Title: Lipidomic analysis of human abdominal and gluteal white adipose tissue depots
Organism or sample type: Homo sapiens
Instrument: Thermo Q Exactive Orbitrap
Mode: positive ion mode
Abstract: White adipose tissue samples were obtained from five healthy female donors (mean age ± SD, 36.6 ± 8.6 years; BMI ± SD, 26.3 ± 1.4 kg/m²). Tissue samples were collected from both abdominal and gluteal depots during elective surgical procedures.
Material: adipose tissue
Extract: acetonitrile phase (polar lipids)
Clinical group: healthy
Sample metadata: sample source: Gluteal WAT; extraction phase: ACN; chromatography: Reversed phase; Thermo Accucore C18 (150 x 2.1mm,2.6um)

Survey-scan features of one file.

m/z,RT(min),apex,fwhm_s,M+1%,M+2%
277.129,27.79,1.6e5,803,-,-
376.270,27.79,1.1e5,640,-,-
862.752,27.79,7.0e4,268,-,-
794.725,27.79,6.0e4,154,-,-
270.316,27.79,5.3e4,103,-,-
454.866,27.79,4.9e4,71,-,-
558.511,27.79,4.7e4,21,-,-
312.253,27.79,4.2e4,40,-,-
563.823,27.83,1.2e5,456,-,-
585.478,27.83,5.7e4,130,-,-
281.212,27.83,5.6e4,98,-,-
460.784,27.83,5.0e4,56,-,-
422.327,27.88,1.4e5,254,-,-
253.180,27.88,1.1e5,536,-,-
475.311,27.88,1.0e5,520,-,-
832.242,27.88,6.9e4,764,71,-
456.318,27.88,5.2e4,42,-,-
528.772,27.88,5.1e4,19,-,-
253.143,27.88,4.9e4,19,-,-
414.851,27.88,4.6e4,37,-,-
334.838,27.92,6.5e4,199,-,-
341.233,27.92,5.4e4,101,-,-
293.869,27.92,4.9e4,45,-,-
307.226,27.92,4.3e4,34,-,-
401.218,27.97,1.1e5,600,-,-
307.190,27.97,6.5e4,348,-,-
267.232,27.97,5.6e4,13,-,-
874.518,27.97,4.8e4,19,-,-
459.303,28.01,9.7e4,910,-,-
336.239,28.01,5.9e4,66,-,-
852.732,28.01,5.8e4,58,-,-
400.255,28.01,4.4e4,16,-,-
402.825,28.05,1.5e5,393,-,-
468.816,28.05,1.4e5,374,-,-
894.810,28.05,5.8e4,24,-,-
810.719,28.05,5.6e4,26,-,-
485.806,28.05,4.9e4,77,-,-
419.317,28.10,5.4e5,787,-,-
400.828,28.10,1.4e5,371,-,-
487.804,28.10,5.3e4,58,-,-
390.800,28.14,5.1e4,34,-,-
415.212,28.14,4.7e4,108,-,-
419.248,28.23,2.8e5,774,-,-
370.129,28.23,1.7e5,716,-,-
536.804,28.23,1.4e5,366,-,-
252.051,28.23,9.4e4,603,-,-
550.219,28.23,9.2e4,414,-,-
906.776,28.23,6.3e4,127,-,-
601.524,28.23,5.5e4,24,-,-
660.293,28.23,5.3e4,21,-,-
298.203,28.23,4.6e4,40,-,-
265.181,28.27,1.2e5,1117,-,-
405.265,28.27,5.4e4,50,-,-
402.359,28.27,5.4e4,42,-,-
684.614,28.27,5.2e4,64,-,-
324.218,28.32,5.2e4,56,-,-
333.000,28.32,4.8e4,32,-,-
252.998,28.36,1.9e5,552,-,-
288.956,28.36,1.0e5,358,-,-
285.299,28.36,8.8e4,921,-,-
414.851,28.36,5.5e4,19,-,-
351.253,28.36,5.4e4,29,-,-
259.191,28.41,1.3e5,748,-,-
514.877,28.41,4.5e4,26,-,-
369.889,28.45,1.9e5,1085,-,-
330.264,28.45,6.1e4,268,-,-
272.223,28.45,5.3e4,45,-,-
392.796,28.45,4.9e4,16,-,-
585.478,28.49,5.2e4,13,-,-
476.331,28.49,5.2e4,32,-,-
328.249,28.54,5.8e4,42,-,-
329.160,28.54,5.4e4,101,-,-
341.233,28.54,5.2e4,77,-,-
518.371,28.54,5.0e4,132,-,-
481.285,28.54,4.9e4,29,-,-
341.269,28.54,4.6e4,13,-,-
803.546,28.54,4.6e4,21,-,-
275.259,28.58,1.6e5,795,-,-
631.810,28.58,1.2e5,353,-,-
367.247,28.58,5.0e4,19,-,-
299.222,28.63,7.5e4,593,-,-
264.853,28.63,5.5e4,130,-,-
284.295,28.67,3.9e5,1261,-,-
629.556,28.67,6.8e4,806,-,-
329.361,28.67,5.6e4,286,-,-
319.225,28.67,5.5e4,50,-,-
409.373,28.67,5.3e4,29,-,-
347.316,28.67,5.0e4,53,-,-
761.222,28.71,5.4e4,29,-,-
448.281,28.71,5.1e4,13,-,-
693.837,28.71,4.1e4,16,-,-
314.147,28.76,2.3e5,724,-,-
263.238,28.76,7.9e4,1245,-,-
261.149,28.76,5.7e4,172,-,-
267.232,28.76,5.1e4,56,-,-
552.198,28.80,9.5e4,1250,-,-
279.181,28.80,9.0e4,1258,-,-
541.452,28.80,7.9e4,774,-,-
688.523,28.80,7.8e4,417,-,-
566.572,28.80,5.8e4,53,-,-
558.511,28.80,5.2e4,53,-,-
383.316,28.80,4.8e4,21,-,-
638.310,28.85,7.1e4,601,-,-
670.564,28.85,6.4e4,409,-,-
891.786,28.85,5.8e4,48,-,-
464.895,28.85,5.5e4,13,-,-
531.409,28.85,5.3e4,40,-,-
317.306,28.85,5.0e4,93,-,-
342.869,28.89,2.4e5,507,-,-
399.348,28.89,5.6e4,26,-,-
350.064,28.89,5.2e4,16,-,-
252.189,28.98,1.3e5,1287,-,-
363.172,28.98,6.1e4,109,-,-
514.876,28.98,5.5e4,24,-,-
298.246,29.02,5.1e4,72,-,-
351.253,29.02,4.6e4,16,-,-
371.885,29.07,6.7e4,169,-,-
674.776,29.11,9.9e4,316,-,-
268.200,29.11,9.8e4,1128,-,-
701.256,29.11,7.3e4,592,-,-
876.739,29.11,7.0e4,205,-,-
328.249,29.16,6.4e4,77,-,-
325.293,29.16,6.2e4,180,-,-
774.275,29.20,6.3e4,433,-,-
794.724,29.20,5.4e4,37,-,-
251.001,29.25,2.7e5,590,-,-
836.735,29.25,1.3e5,409,-,-
890.783,29.25,9.2e4,324,-,-
335.221,29.25,7.8e4,691,-,-
852.731,29.25,6.7e4,61,-,-
402.359,29.25,5.8e4,42,-,-
701.795,29.25,5.8e4,85,-,-
879.748,29.25,5.7e4,56,-,-
328.257,29.25,4.2e4,34,-,-
313.098,29.29,1.0e5,358,-,-
497.832,29.29,8.7e4,481,-,-
675.416,29.29,6.3e4,85,-,-
835.772,29.33,5.9e4,106,-,-
1022.746,29.33,5.8e4,21,-,-
414.851,29.33,5.7e4,53,-,-
315.254,29.38,1.1e5,603,-,-
557.446,29.38,9.5e4,801,-,-
862.751,29.38,7.1e4,170,-,-
281.212,29.38,5.9e4,24,-,-
341.269,29.38,4.3e4,19,-,-
846.486,29.47,7.3e4,478,-,-
283.153,29.47,6.4e4,32,-,-
303.290,29.47,6.0e4,204,-,-
531.410,29.47,5.1e4,19,-,-
550.511,29.47,4.8e4,32,-,-
633.808,29.51,6.6e4,223,-,-
352.247,29.51,6.4e4,90,-,-
559.518,29.51,5.7e4,93,-,-
333.301,29.55,9.4e4,1213,-,-
432.333,29.55,7.6e4,680,-,-
314.278,29.55,7.3e4,654,-,-
270.316,29.55,6.2e4,40,-,-
385.179,29.55,6.1e4,85,-,-
481.285,29.55,5.9e4,77,-,-
347.316,29.55,5.0e4,19,-,-
586.542,29.60,1.6e5,841,-,-
269.248,29.64,1.0e5,1247,-,-
255.232,29.69,1.3e5,868,-,-
329.160,29.69,4.9e4,24,-,-
592.543,29.73,1.0e5,716,-,-
475.416,29.73,6.7e4,308,-,-
514.876,29.73,6.1e4,13,-,-
627.238,29.73,6.0e4,144,-,-
356.389,29.78,5.9e4,262,-,-
613.562,29.78,5.4e4,16,-,-
699.798,29.86,8.9e4,353,-,-
742.763,29.86,8.5e4,308,-,-
310.237,29.86,5.8e4,19,-,-
409.257,29.86,5.6e4,16,-,-
558.511,29.86,5.2e4,32,-,-
448.351,29.91,8.3e4,523,-,-
304.249,29.91,6.7e4,42,-,-
476.330,29.91,5.5e4,13,-,-
335.257,29.95,7.3e4,515,-,-
313.274,30.00,3.4e5,1494,-,-
538.801,30.00,1.3e5,371,-,-
367.247,30.00,6.1e4,61,-,-
358.201,30.00,5.8e4,64,-,-
430.266,30.00,5.5e4,19,-,-
774.275,30.00,5.1e4,58,-,-
328.012,30.04,1.4e5,499,-,-
255.196,30.04,6.5e4,329,-,-
585.478,30.04,6.2e4,138,-,-
328.257,30.04,5.2e4,32,-,-
330.264,30.04,4.5e4,13,-,-
385.236,30.09,1.4e5,651,-,-
633.808,30.09,5.5e4,16,-,-
341.233,30.13,6.1e4,34,-,-
408.918,30.13,5.9e4,106,-,-
504.321,30.17,6.4e4,473,-,-
328.082,30.22,2.5e5,737,-,-
420.969,30.22,1.1e5,274,-,-
353.231,30.22,6.8e4,345,-,-
414.851,30.22,6.4e4,99,-,-
586.872,30.22,6.1e4,50,-,-
270.215,30.22,5.7e4,45,-,-
325.293,30.26,6.2e4,74,-,-
448.282,30.26,5.3e4,19,-,-
566.571,30.26,4.8e4,29,-,-
336.311,30.31,1.1e5,1261,-,-
404.302,30.31,8.6e4,1145,-,-
283.152,30.31,6.2e4,35,-,-
679.368,30.31,5.8e4,19,-,-
329.160,30.31,5.5e4,32,-,-
331.225,30.31,5.5e4,29,-,-
837.736,30.31,5.4e4,45,-,-
436.859,30.31,5.2e4,32,-,-
331.003,30.35,3.9e5,787,-,-
286.959,30.35,2.9e5,427,-,-
284.962,30.35,2.8e5,414,-,-
553.461,30.35,1.8e5,464,-,-
273.262,30.35,1.2e5,1750,-,-
672.779,30.35,1.1e5,350,-,-
310.238,30.35,6.2e4,19,-,-
593.600,30.35,6.1e4,29,-,-
257.191,30.39,1.4e5,603,-,-
388.343,30.39,1.1e5,787,-,-
337.217,30.39,8.1e4,705,-,-
684.491,30.39,6.5e4,64,-,-
692.919,30.39,6.3e4,64,-,-
803.545,30.39,5.8e4,77,-,-
601.472,30.44,6.9e4,430,-,-
329.361,30.44,5.7e4,69,-,-
537.168,30.48,7.9e4,144,-,-
377.327,30.53,1.1e5,1258,-,-
537.396,30.53,5.9e4,96,-,-
367.247,30.53,5.8e4,21,-,-
336.239,30.57,5.9e4,66,-,-
425.216,30.62,3.2e5,1221,-,-
464.912,30.62,9.2e4,297,-,-
736.863,30.62,5.9e4,45,-,-
674.413,30.66,1.5e5,790,-,-
305.173,30.66,6.3e4,260,-,-
668.876,30.66,5.4e4,16,-,-
494.355,30.70,5.4e4,37,-,-
761.222,30.75,6.5e4,125,-,-
894.812,30.75,6.4e4,56,-,-
711.824,30.75,6.1e4,19,-,-
270.215,30.75,6.0e4,13,-,-
559.518,30.75,5.5e4,59,-,-
852.731,30.75,5.3e4,21,-,-
473.325,30.75,5.2e4,106,-,-
267.232,30.75,4.9e4,29,-,-
391.108,30.79,1.8e5,654,-,-
532.900,30.79,6.8e4,183,-,-
303.290,30.79,6.7e4,114,-,-
659.514,30.79,6.6e4,215,-,-
357.204,30.79,6.5e4,170,-,-
276.879,30.79,5.6e4,45,-,-
350.064,30.79,5.1e4,30,-,-
409.272,30.84,5.8e4,75,-,-
270.280,30.88,1.4e5,438,-,-
460.364,30.88,9.3e4,1282,-,-
353.901,30.88,6.8e4,83,-,-
344.866,30.93,1.7e5,409,-,-
267.173,30.93,1.5e5,862,-,-
371.102,30.93,9.3e4,766,-,-
269.175,30.93,7.1e4,667,-,-
267.121,30.93,6.1e4,210,-,-
1090.732,30.93,5.6e4,21,-,-
601.524,30.93,5.5e4,133,-,-
410.857,30.97,4.9e5,555,-,-
364.343,30.97,1.1e5,1258,-,-
470.334,30.97,8.3e4,694,-,-
313.163,30.97,5.5e4,56,-,-
306.243,31.02,6.6e4,30,-,-
586.872,31.02,6.6e4,43,-,-
682.891,31.02,5.5e4,24,-,-
418.350,31.02,5.2e4,24,-,-
654.859,31.02,4.9e4,19,-,-
412.854,31.06,3.3e5,531,-,-
604.791,31.06,1.2e5,350,-,-
287.222,31.06,1.0e5,758,-,-
554.463,31.06,9.2e4,472,-,-
328.249,31.06,7.2e4,69,-,-
439.151,31.06,6.7e4,125,-,-
283.153,31.06,6.5e4,80,-,-
364.931,31.06,6.3e4,43,-,-
469.330,31.11,2.6e5,638,-,-
309.205,31.11,2.1e5,732,-,-
261.077,31.11,1.7e5,332,-,-
886.769,31.11,1.5e5,218,-,-
606.788,31.11,1.1e5,361,-,-
453.399,31.11,8.6e4,571,-,-
767.785,31.11,7.9e4,281,-,-
260.949,31.11,7.8e4,382,-,-
679.368,31.11,6.3e4,24,-,-
331.225,31.11,5.8e4,19,-,-
456.318,31.11,5.7e4,35,-,-
436.859,31.11,5.3e4,45,-,-
269.137,31.15,6.8e4,178,-,-
531.409,31.15,6.4e4,53,-,-
337.235,31.20,1.1e5,918,-,-
282.280,31.20,6.4e4,82,-,-
302.145,31.24,3.7e5,894,-,-
453.326,31.24,1.9e5,945,-,-
329.160,31.24,6.6e4,11,-,-
356.389,31.24,6.0e4,48,-,-
678.904,31.24,5.9e4,51,-,-
740.766,31.29,8.8e4,303,-,-
803.545,31.29,6.6e4,64,-,-
341.233,31.29,6.3e4,61,-,-
633.807,31.29,6.0e4,85,-,-
537.396,31.29,5.7e4,21,-,-
319.285,31.33,1.1e5,854,-,-
367.247,31.33,5.5e4,37,-,-
732.875,31.33,5.0e4,29,-,-
711.824,31.37,6.7e4,90,-,-
408.918,31.37,6.2e4,32,-,-
336.239,31.37,5.7e4,35,-,-
584.526,31.42,8.4e4,1101,-,-
268.212,31.46,1.2e5,1269,-,-
600.890,31.46,6.6e4,74,-,-
429.262,31.51,1.8e5,348,-,-
442.302,31.55,2.2e5,659,-,-
647.385,31.55,1.2e5,718,-,-
601.472,31.55,6.2e4,45,-,-
325.237,31.55,5.2e4,21,-,-
330.009,31.59,1.4e5,486,-,-
820.780,31.59,1.2e5,242,-,-
289.274,31.59,1.1e5,862,-,-
352.985,31.59,8.0e4,552,-,-
518.884,31.59,8.0e4,213,-,-
546.916,31.59,7.2e4,316,-,-
437.347,31.59,6.2e4,58,-,-
550.512,31.59,4.7e4,21,-,-
548.830,31.64,2.7e5,435,-,-
455.314,31.64,1.6e5,705,-,-
557.865,31.64,1.0e5,223,-,-
643.836,31.64,8.4e4,276,-,-
731.844,31.64,7.8e4,45,-,-
593.600,31.64,5.6e4,21,-,-
478.845,31.68,4.0e5,504,-,-
496.422,31.68,2.6e5,1333,-,-
394.302,31.68,2.4e5,793,-,-
752.792,31.68,1.6e5,252,-,-
892.797,31.68,1.5e5,622,-,-
293.197,31.68,1.4e5,1285,-,-
556.944,31.68,1.2e5,242,-,-
469.394,31.68,1.2e5,1007,-,-
551.504,31.68,1.1e5,422,-,-
507.861,31.68,9.9e4,494,-,-
363.311,31.68,9.9e4,547,-,-
251.163,31.68,8.2e4,510,-,-
698.594,31.68,7.5e4,630,-,-
363.172,31.68,6.3e4,88,-,-
585.477,31.68,5.5e4,27,-,-
546.833,31.73,4.0e5,446,-,-
646.381,31.73,3.1e5,827,-,-
600.469,31.73,1.9e5,865,-,-
527.436,31.73,1.4e5,1255,-,-
411.173,31.73,1.4e5,748,-,-
425.366,31.73,1.1e5,745,-,-
286.908,31.73,7.9e4,465,-,-
362.226,31.73,6.4e4,123,-,-
481.285,31.73,6.2e4,40,-,-
270.215,31.73,6.1e4,66,-,-
852.731,31.73,6.1e4,29,-,-
746.892,31.73,5.8e4,16,-,-
336.129,31.77,3.4e5,793,-,-
295.213,31.77,7.0e4,654,-,-
714.470,31.77,7.0e4,21,-,-
837.738,31.77,5.2e4,19,-,-
866.781,31.82,1.7e5,918,-,-
421.889,31.82,1.1e5,268,-,-
682.807,31.86,3.0e5,284,-,-
616.817,31.86,2.2e5,295,-,-
864.766,31.86,2.1e5,688,-,-
385.155,31.86,1.8e5,651,-,-
838.751,31.86,1.6e5,646,-,-
888.767,31.86,1.2e5,215,-,-
299.147,31.86,7.7e4,345,-,-
684.491,31.86,6.4e4,40,-,-
436.859,31.86,5.9e4,45,-,-
307.190,31.86,5.9e4,56,-,-
413.238,31.86,5.7e4,260,-,-
276.879,31.86,5.4e4,24,-,-
399.252,31.90,2.0e5,1612,-,-
709.826,31.90,1.8e5,266,-,-
628.500,31.90,1.2e5,481,-,-
522.386,31.90,1.0e5,542,-,-
615.487,31.90,9.2e4,929,-,-
367.247,31.90,6.1e4,42,-,-
1022.745,31.95,8.6e4,173,-,-
370.296,31.95,6.8e4,72,-,-
618.350,31.99,2.3e5,732,-,-
439.383,31.99,1.3e5,1347,-,-
493.123,31.99,7.7e4,194,-,-
283.227,31.99,7.2e4,694,-,-
336.239,31.99,6.9e4,13,-,-
537.396,31.99,6.0e4,34,-,-
349.061,32.04,2.6e5,600,-,-
675.416,32.04,6.1e4,91,-,-
325.293,32.04,5.3e4,32,-,-
354.895,32.08,4.0e5,329,-,-
